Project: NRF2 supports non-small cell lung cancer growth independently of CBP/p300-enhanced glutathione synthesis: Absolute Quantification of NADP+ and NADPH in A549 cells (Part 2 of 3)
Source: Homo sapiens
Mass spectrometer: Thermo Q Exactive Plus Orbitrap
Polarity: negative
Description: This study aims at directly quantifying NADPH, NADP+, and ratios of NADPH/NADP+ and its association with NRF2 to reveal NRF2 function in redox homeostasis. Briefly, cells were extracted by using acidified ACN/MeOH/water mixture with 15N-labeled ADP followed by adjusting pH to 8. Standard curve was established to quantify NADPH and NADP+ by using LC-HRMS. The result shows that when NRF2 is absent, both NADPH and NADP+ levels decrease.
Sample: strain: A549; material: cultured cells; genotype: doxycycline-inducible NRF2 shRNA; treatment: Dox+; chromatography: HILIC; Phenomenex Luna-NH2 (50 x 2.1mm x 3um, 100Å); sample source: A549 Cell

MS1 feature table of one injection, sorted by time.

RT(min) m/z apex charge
0.64 312.050 2.4e5 -
0.64 833.487 2.0e5 -
0.64 116.973 1.5e5 -
0.65 458.063 1.7e6 -
0.65 376.061 1.5e6 1
0.65 540.066 1.2e6 -
0.65 493.994 1.2e6 -
0.65 468.994 1.1e6 -
0.65 264.016 7.1e5 -
0.65 140.992 3.7e5 -
0.65 361.069 3.6e5 -
0.65 568.978 3.2e5 -
0.65 142.026 3.1e5 -
0.65 669.982 2.3e5 -
0.65 662.063 1.2e6 -
0.65 326.141 8.9e5 -
0.65 244.138 7.3e5 -
0.65 744.066 7.2e5 -
0.65 223.035 6.5e5 -
0.65 704.077 5.2e5 -
0.65 456.046 2.9e5 -
0.65 268.104 2.7e5 -
0.65 592.059 2.4e5 -
0.65 612.985 2.3e5 -
0.65 142.015 1.5e5 -
0.66 419.114 1.2e6 -
0.66 501.118 7.3e5 -
0.66 293.176 6.0e5 -
0.66 402.037 5.4e5 -
0.66 450.981 5.3e5 -
0.66 814.988 4.9e5 -
0.66 484.040 4.7e5 -
0.66 375.180 4.2e5 -
0.66 583.120 4.1e5 -
0.66 620.971 2.8e5 -
0.66 665.124 2.8e5 -
0.66 694.007 2.2e5 -
0.66 168.067 4.4e5 -
0.66 623.984 4.2e5 -
0.66 743.045 2.9e5 -
0.66 374.042 1.7e5 -
0.67 157.124 1.5e6 -
0.67 135.971 9.9e5 -
0.67 194.989 8.7e5 -
0.67 320.034 5.7e5 -
0.67 128.035 5.4e5 -
0.67 801.087 4.1e5 -
0.67 389.116 3.9e5 -
0.67 126.997 3.0e5 -
0.67 430.068 2.6e5 -
0.67 705.071 2.1e5 -
0.67 637.081 1.3e6 1
0.67 276.992 1.2e6 -
0.67 413.053 1.2e6 1
0.67 672.971 1.2e6 -
0.67 664.983 9.2e5 -
0.67 754.973 8.3e5 -
0.67 719.085 6.7e5 -
0.67 813.015 6.6e5 -
0.67 716.997 5.2e5 -
0.67 238.031 5.1e5 -
0.67 746.986 4.7e5 -
0.67 836.977 4.6e5 -
0.67 572.392 4.0e5 -
0.67 699.492 3.9e5 -
0.67 471.118 3.7e5 -
0.67 514.030 3.7e5 -
0.67 577.060 3.1e5 -
0.67 141.042 2.9e5 -
0.67 658.957 2.9e5 -
0.67 566.044 2.5e5 -
0.67 385.003 2.3e5 -
0.68 590.968 1.5e6 1
0.68 582.981 1.5e6 1
0.68 156.028 1.4e6 -
0.68 524.997 1.4e6 -
0.68 331.050 1.3e6 -
0.68 634.994 1.1e6 -
0.68 131.083 9.8e5 -
0.68 426.961 8.4e5 -
0.68 495.057 7.0e5 -
0.68 653.054 5.7e5 -
0.68 642.993 5.6e5 -
0.68 606.942 5.1e5 -
0.68 541.063 4.2e5 -
0.68 511.030 4.1e5 -
0.68 607.000 4.0e5 -
0.68 325.126 3.8e5 -
0.68 735.058 3.6e5 -
0.68 350.024 2.8e5 -
0.68 456.972 2.7e5 -
0.68 186.017 2.6e5 -
0.68 623.066 2.5e5 -
0.68 246.029 2.5e5 -
0.68 514.350 2.4e5 -
0.68 341.155 2.1e5 -
0.68 494.948 1.5e5 -
0.68 63.003 1.5e5 -
0.68 489.049 1.7e6 1
0.68 407.045 1.6e6 1
0.68 478.987 1.6e6 1
0.68 508.965 1.4e6 1
0.68 571.052 1.2e6 1
0.68 211.059 9.7e5 -
0.68 377.056 8.6e5 -
0.68 382.013 8.2e5 -
0.68 459.059 7.7e5 -
0.68 128.036 7.6e5 -
0.68 354.022 6.4e5 -
0.68 458.967 6.3e5 -
0.68 432.027 5.2e5 -
0.68 202.049 4.4e5 -
0.68 395.116 4.3e5 -
0.68 477.119 4.1e5 -
0.68 486.961 3.8e5 -
0.68 549.061 3.7e5 -
0.68 364.061 3.2e5 -
0.68 610.369 3.0e5 -
0.68 428.977 2.7e5 -
0.68 505.023 2.5e5 -
0.68 266.062 2.5e5 -
0.68 374.969 2.5e5 -
0.68 229.044 2.4e5 -
0.68 538.976 2.4e5 -
0.68 228.062 2.3e5 -
0.68 584.954 2.2e5 -
0.68 630.960 2.1e5 -
0.68 557.036 2.0e5 -
0.68 666.955 1.9e5 -
0.68 598.954 1.9e5 -
0.68 101.072 1.9e5 -
0.68 516.951 1.8e5 -
0.68 174.089 1.7e5 -
0.68 141.193 1.7e5 -
0.69 313.113 1.9e6 1
0.69 79.958 1.8e6 -
0.69 129.056 1.4e6 -
0.69 220.996 1.0e6 -
0.69 300.010 9.2e5 1
0.69 560.992 9.2e5 1
0.69 337.111 8.1e5 -
0.69 272.019 7.0e5 -
0.69 366.994 6.7e5 -
0.69 385.055 6.5e5 -
0.69 467.058 4.7e5 -
0.69 243.030 4.2e5 -
0.69 688.945 4.1e5 -
0.69 256.092 3.6e5 -
0.69 293.062 3.4e5 -
0.69 365.032 2.8e5 -
0.69 475.033 2.7e5 -
0.69 241.092 2.6e5 -
0.69 613.004 2.6e5 -
0.69 146.059 2.5e5 -
0.69 456.996 2.3e5 -
0.69 510.980 2.3e5 -
0.69 375.065 2.1e5 -
0.69 348.066 1.9e5 -
0.70 452.020 1.4e6 -
0.70 325.042 1.4e6 1
0.70 396.983 1.1e6 -
0.70 262.070 7.6e5 -
0.70 184.059 7.0e5 -
0.70 534.024 6.3e5 -
0.70 549.997 4.8e5 -
0.70 446.063 3.6e5 -
0.70 540.971 3.5e5 -
0.70 387.250 2.6e5 -
0.70 302.999 2.6e5 -
0.70 125.005 2.5e5 -
0.70 464.971 2.5e5 -
0.70 457.068 2.3e5 -
0.70 456.065 2.1e5 -
0.70 364.000 1.8e5 -
0.70 71.035 1.4e5 -
0.70 370.017 1.7e6 1
0.70 243.039 1.7e6 -
0.70 180.067 1.7e6 -
0.70 74.025 9.5e5 -
0.70 240.992 8.6e5 -
0.70 303.988 7.3e5 -
0.70 385.991 6.3e5 -
0.70 303.052 5.2e5 -
0.70 282.057 4.6e5 -
0.70 273.998 3.0e5 -
0.70 322.955 2.9e5 -
0.70 346.974 2.9e5 -
0.70 344.073 2.8e5 -
0.70 393.030 2.6e5 -
0.70 374.062 2.6e5 -
0.70 187.117 2.5e5 -
0.70 616.026 2.3e5 -
0.70 292.966 1.9e5 -
0.70 587.025 1.9e5 -
0.70 446.003 1.6e5 -
0.71 200.054 1.9e6 -
0.71 221.985 1.2e6 -
0.71 407.281 1.2e6 -
0.71 102.056 9.3e5 -
0.71 439.243 7.9e5 -
